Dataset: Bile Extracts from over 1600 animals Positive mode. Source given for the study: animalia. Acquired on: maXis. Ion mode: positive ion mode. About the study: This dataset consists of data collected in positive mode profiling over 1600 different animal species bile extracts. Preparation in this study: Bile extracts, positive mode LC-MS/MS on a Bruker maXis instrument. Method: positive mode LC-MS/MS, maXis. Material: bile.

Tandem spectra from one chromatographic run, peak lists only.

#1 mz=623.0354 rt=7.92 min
540.0023 100
623.0317 84
558.0154 36
477.9875 36
455.9884 28
393.9666 27
475.9908 27
413.9747 17
331.9523 15
415.9766 15
541.0081 13
351.9629 12
289.9405 11
395.9685 8

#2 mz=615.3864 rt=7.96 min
199.0232 100
329.2470 40
615.3780 16
330.2527 8
162.9854 8
200.0325 8
439.3511 6
96.9923 6
349.1917 5
157.0179 5

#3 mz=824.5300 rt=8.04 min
184.0751 100
648.4859 40
649.5072 27
222.0073 9
764.5853 9
146.9753 8
185.0616 7
185.0852 7
640.5894 7
648.4014 6
126.0578 6
641.6147 5
128.0639 5
604.5295 5

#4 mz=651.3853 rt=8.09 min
651.3798 100
223.0212 23
221.0025 14
475.3553 13
132.9866 12
205.0056 9
104.9939 8
209.0534 6
116.9877 5
224.0209 4
163.0017 4
159.0055 4
177.0161 4
193.0135 4

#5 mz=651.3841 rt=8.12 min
651.3856 100
223.0211 19
221.0038 19
132.9897 18
452.3612 11
205.0142 11
104.9891 6
193.0115 6
146.0592 6
184.0776 6
318.9855 5
122.1004 5
184.0518 5
163.0002 5

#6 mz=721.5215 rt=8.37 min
184.0720 100
721.5287 85
308.2951 48
282.2791 17
310.3059 7
138.1134 6
313.2863 6
309.2962 5
313.2347 5
191.1468 5
169.1055 5
283.2726 5
540.4860 4

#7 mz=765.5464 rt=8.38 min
184.0739 100
765.5408 72
459.2440 18
185.0822 11
437.1968 8
184.8877 6
341.3076 6
334.2856 5
135.0053 5
308.2922 5
339.2934 5
125.0049 5
622.4740 5
289.0551 4

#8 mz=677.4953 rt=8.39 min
677.4902 100
184.0711 27
209.1193 16
235.1318 12
184.8933 10
270.9656 6
313.2738 6
199.0957 6
101.0779 5
124.0815 5
196.0083 5
278.9111 5
339.1295 5

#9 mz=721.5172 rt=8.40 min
721.5227 100
184.0756 65
308.2909 47
282.2767 16
313.2672 7
313.2281 6
186.0737 6
308.2484 5
184.8818 5
200.9478 5
283.2834 5
124.9979 4
242.8432 4
146.9854 4

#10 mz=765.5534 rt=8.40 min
765.5449 100
184.0727 80
185.0743 17
459.2485 7
243.2012 5
337.2596 5
406.9430 5
437.1758 5
104.1134 5
257.0926 5
184.0117 4
461.2198 4
763.5231 4
630.4109 4

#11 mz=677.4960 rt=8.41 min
677.4943 100
184.0765 11
184.0597 7
188.0659 6
187.1503 4
111.1167 4
209.1093 4
675.5065 4
365.2263 4
221.1140 4
336.9259 4
282.9665 4
95.0796 3
235.1294 3

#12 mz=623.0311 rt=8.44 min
540.0098 100
623.0316 85
558.0184 40
477.9868 39
393.9713 31
455.9878 26
475.9976 25
413.9817 23
331.9510 20
415.9747 18
541.0084 14
289.9366 11
373.9655 8
457.9862 8

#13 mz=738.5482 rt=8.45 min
738.5531 100
184.0744 11
433.2252 10
560.5089 4
200.9568 3
736.4932 3
264.2657 3
434.2379 2
204.0825 2
270.9814 2
736.4053 2
132.1065 2
352.8411 2
120.9755 2

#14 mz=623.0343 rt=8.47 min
540.0070 100
623.0376 74
558.0176 32
477.9855 31
393.9665 23
475.9950 21
455.9919 19
413.9754 18
415.9712 16
331.9507 14
540.9994 13
287.9456 11
351.9535 9
457.9869 8

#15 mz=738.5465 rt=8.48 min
738.5519 100
184.0747 27
433.2405 14
459.2511 9
313.2563 8
353.2677 8
225.0465 7
299.0643 7
167.0543 6
194.9827 5
576.4486 5
176.0687 5
344.8911 5
597.4736 5

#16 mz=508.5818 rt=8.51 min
508.5796 100
284.3183 7
175.0362 5
184.8716 5
466.3408 3
394.1958 3
244.8061 3
256.3026 3

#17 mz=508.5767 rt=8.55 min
508.5714 100
135.0055 5

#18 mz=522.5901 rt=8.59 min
184.0664 100
268.2872 69
184.8901 61
264.2655 51
272.2899 46
270.3142 45
299.0483 41
520.3377 41
134.9969 40
111.0837 38
158.9681 38
296.3407 34
388.9029 34
218.9166 31

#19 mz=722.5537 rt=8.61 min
722.5494 100
184.0750 36
308.2827 8
282.2758 7
313.2755 7
309.3063 6
218.9024 4
310.3063 4
284.8017 3
145.0638 3
254.8635 3
313.1826 3
584.3791 3
185.0768 2

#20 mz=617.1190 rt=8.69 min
617.1160 100
477.9918 10
539.9724 7
477.9629 7
540.0179 7
225.0457 6
455.9877 6
226.9531 5
242.8447 5
558.0159 5
301.0558 4
346.7935 4
193.0828 3
379.2722 3

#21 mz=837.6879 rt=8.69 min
184.0728 100
654.6168 34
146.9837 24
778.6096 22
652.5468 14
661.4868 13
779.6149 13
835.6799 11
655.6088 11
776.5867 11
779.5787 11
652.6102 10
654.5642 10
226.9559 10

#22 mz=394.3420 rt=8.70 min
186.2204 100
394.3376 25
229.2287 8
214.2489 6
242.2740 5
130.1622 4

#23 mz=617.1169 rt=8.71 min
617.1171 100
225.0415 10
184.8931 4
539.9849 4
299.0661 4
558.0144 3
393.9665 3
223.0308 3
301.0575 3
455.9886 3
284.8109 3
300.0649 3
223.0626 3
284.9829 3

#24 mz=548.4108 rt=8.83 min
548.4071 100
313.1795 16
184.8861 11
184.8644 7
252.8723 7
404.7876 5
545.4003 5

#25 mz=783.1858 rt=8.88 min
781.1891 100
783.1885 69
184.0734 55

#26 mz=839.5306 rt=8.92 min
663.4957 100
664.4935 40
839.5315 21
184.0682 8
663.3769 8
665.4981 7
778.6127 6
351.2314 6
654.6282 5
226.9568 5
407.2610 4
655.6208 4

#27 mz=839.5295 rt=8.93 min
663.4992 100
664.4947 37
184.0734 22
839.5279 19
351.2214 9
654.6151 7
665.4872 7
313.2734 5
226.9500 5
407.2541 4
664.3999 4

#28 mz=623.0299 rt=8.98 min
540.0027 100
623.0317 82
477.9838 47
393.9713 27
455.9800 25
558.0188 24
475.9947 21
415.9708 19
413.9769 14
351.9572 14
331.9569 12
541.0051 12
289.9439 10
333.9475 9

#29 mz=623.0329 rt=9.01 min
540.0098 100
623.0295 81
477.9856 46
558.0108 34
455.9758 22
415.9709 19
475.9926 18
393.9686 17
331.9505 16
413.9708 14
457.9708 12
287.9505 12
269.9394 12
373.9617 11

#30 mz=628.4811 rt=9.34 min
560.4971 100
561.5030 26
158.9654 11
562.5017 10
299.0625 8
560.3825 7
356.0680 7
569.3865 7
355.0453 7
200.9557 6
239.0833 6
226.9400 5
237.0814 4

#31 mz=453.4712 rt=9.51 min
453.4752 100
214.2525 37
242.2857 26
186.2209 22
215.2536 9
187.2192 5
242.2105 3
186.1611 3
184.8886 3
243.2567 2
186.1420 2
188.2431 2
229.2282 2
284.9138 2

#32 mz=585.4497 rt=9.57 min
585.4502 100
529.3840 12
158.9662 11
226.9550 6
176.0679 6
216.9232 6
530.3881 4
135.0212 4
382.8558 4

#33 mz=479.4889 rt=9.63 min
479.4916 100
186.2204 81
268.3027 73
269.2986 16
187.2132 10
230.2594 6
382.1479 6
229.2280 6
218.9924 6
119.0791 6
436.9919 6
147.9776 5
177.0627 5
212.2439 5

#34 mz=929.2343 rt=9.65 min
929.2340 100
357.0644 12
356.0698 11
300.0584 8
360.0360 7
359.0424 7
299.0554 6
133.0025 6
225.0671 6
355.0716 6
374.0743 6
216.9185 5
371.1019 5
158.9613 5

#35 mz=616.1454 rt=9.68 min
616.1424 100
357.0652 19
358.0689 16
167.0570 13
300.0613 11
356.0645 11
355.0670 10
301.0510 10
240.1008 10
287.0039 10
241.0917 9
305.0194 9
359.0695 9
420.9957 8

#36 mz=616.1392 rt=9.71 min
616.1418 100
358.0615 18
301.0590 17
357.0680 15
359.0648 14
241.0905 12
287.0078 12
239.0957 11
300.0629 11
168.0573 9
285.0136 9
167.0570 9
286.0136 8
355.0688 8

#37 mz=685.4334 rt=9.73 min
685.4324 100
685.2020 1
685.1537 1

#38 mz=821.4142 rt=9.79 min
685.4360 100
686.4363 44
687.4362 10
226.9516 6
639.6098 6
686.3304 4

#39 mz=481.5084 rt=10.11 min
481.5038 100
214.2505 49
242.2812 38
186.2278 16
270.3151 12
215.2578 9
186.2068 8
268.2997 6
214.1819 5
187.2245 4

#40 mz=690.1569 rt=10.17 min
690.1612 100
362.0283 14
361.0221 13
225.0454 13
167.0576 12
360.0242 10
431.0830 8
241.0849 8
357.0644 8
226.0468 7
169.0544 7
356.0725 7
359.0271 7
686.4370 6

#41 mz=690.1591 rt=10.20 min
690.1584 100
361.0008 17
361.0204 16
239.0926 14
686.4393 12
432.0824 12
240.0959 12
359.0296 11
362.0301 11
360.0277 10
687.4559 10
225.0419 9
431.0769 9
167.0551 8

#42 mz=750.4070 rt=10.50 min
709.3776 100
711.3777 54
710.3801 46
712.3808 16
158.9644 7
709.2468 6
713.3869 4
709.1362 4
710.2639 4

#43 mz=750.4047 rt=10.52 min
709.3799 100
711.3780 50
710.3885 44
712.3887 15
226.9523 10
711.2845 9
270.9835 7
712.3119 6
713.3856 4
709.1530 4

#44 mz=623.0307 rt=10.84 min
623.0265 100
478.0040 100
540.0000 88
455.9785 73
415.9781 72
539.9648 62
558.0084 51
393.9488 47
539.8939 35
415.9203 35
331.0048 34
475.9840 25
216.9293 25
540.9832 24

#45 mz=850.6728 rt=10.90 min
850.6766 100
226.9412 9
294.9260 7
372.8860 6
243.9378 5

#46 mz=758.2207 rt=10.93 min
299.0599 100
359.0264 72
167.0543 68
239.0951 49
225.0447 33
300.0618 33
415.0336 32
360.0320 24
355.0699 23
416.0298 23
361.0252 19
429.0743 16
430.0839 15
344.9839 15

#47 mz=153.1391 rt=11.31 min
153.1392 100
98.0879 9
125.1053 5

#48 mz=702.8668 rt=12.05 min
226.9530 100
158.9648 43
294.9403 19
362.9302 10
158.9279 6
227.9554 6
362.0496 5
478.9351 5
162.0513 5

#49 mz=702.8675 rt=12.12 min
226.9523 100
158.9648 45
294.9337 11
227.9583 6
362.9302 5

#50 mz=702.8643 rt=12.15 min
226.9508 100
158.9643 36
294.9335 13
362.9185 7
227.9628 5

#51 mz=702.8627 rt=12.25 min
226.9508 100
158.9648 23
362.9248 10

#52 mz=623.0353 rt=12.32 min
540.0078 100
623.0297 81
477.9879 39
558.0106 36
393.9682 34
475.9968 25
413.9795 23
455.9926 19
541.0107 13
331.9463 12
415.9694 12
289.9397 12
287.9469 11
351.9640 10

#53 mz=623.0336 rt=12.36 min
540.0048 100
623.0328 89
477.9887 47
558.0135 36
475.9926 33
393.9705 26
455.9883 25
541.0124 20
413.9819 17
331.9475 16
415.9689 15
289.9422 10
351.9658 9
269.9392 9

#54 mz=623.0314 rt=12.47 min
540.0057 100
623.0314 96
558.0147 36
477.9894 35
475.9920 28
393.9707 27
455.9878 27
413.9753 17
415.9747 17
331.9543 12
541.0071 12
457.9836 10
289.9371 10
351.9618 10

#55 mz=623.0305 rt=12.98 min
540.0050 100
623.0319 95
477.9885 43
558.0140 35
393.9693 26
455.9858 25
475.9935 25
413.9734 20
415.9722 16
331.9489 12
351.9598 9
541.0048 9
289.9445 8
559.0226 6

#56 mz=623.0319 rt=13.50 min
540.0069 100
623.0305 91
477.9901 40
558.0163 34
393.9697 23
455.9839 20
475.9929 20
413.9767 15
415.9717 14
541.0081 13
331.9543 13
351.9592 11
457.9860 7
289.9430 7

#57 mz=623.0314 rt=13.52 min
540.0059 100
623.0311 83
477.9897 37
558.0134 31
393.9692 25
455.9825 18
475.9918 17
415.9717 15
331.9494 12
413.9745 11
541.0106 10
289.9445 7
478.9944 7
351.9579 7

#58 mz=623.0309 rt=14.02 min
540.0051 100
623.0324 94
477.9886 40
558.0190 33
393.9682 26
475.9934 24
455.9865 23
415.9679 16
413.9786 15
541.0090 13
331.9543 11
351.9582 9
287.9467 6
333.9454 6
